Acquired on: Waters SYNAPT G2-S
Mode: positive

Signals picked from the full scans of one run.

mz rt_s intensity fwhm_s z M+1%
157.102 382 1.3e3 66 - -
129.070 382 1.1e3 74 - -
309.167 382 1.0e3 50 - -
155.086 382 1.0e3 57 - -
143.086 382 9.9e2 34 - -
211.150 382 9.7e2 36 - -
185.133 382 8.9e2 86 - -
387.103 382 8.6e2 20 - -
109.065 382 7.0e2 25 - -
279.157 385 1.7e3 62 - -
436.202 385 1.1e3 45 - -
141.020 385 7.3e2 41 - -
175.112 390 1.6e3 70 - -
163.112 390 1.5e3 24 - -
307.153 390 1.5e3 29 - -
352.143 390 1.4e3 29 - -
173.097 390 9.6e2 53 - -
229.158 390 9.5e2 34 - -
118.066 394 1.6e3 78 - -
247.170 394 1.4e3 45 - -
149.133 394 1.4e3 82 - -
249.148 394 1.4e3 57 - -
245.154 394 1.3e3 53 - -
170.097 394 1.2e3 147 - -
450.215 394 1.2e3 15 - -
239.163 394 9.5e2 74 - -
251.164 394 6.7e2 62 - -
277.178 394 6.6e2 61 - -
307.192 394 5.7e2 52 - -
231.138 399 1.8e3 25 - -
175.149 399 1.4e3 74 - -
339.178 399 1.1e3 66 - -
249.185 399 1.0e3 62 - -
553.259 399 8.7e2 49 - -
193.122 402 1.3e3 89 - -
367.175 402 1.3e3 37 - -
299.201 402 1.3e3 32 - -
407.204 402 1.3e3 20 - -
429.210 402 9.2e2 15 - -
281.175 406 8.8e2 48 - -
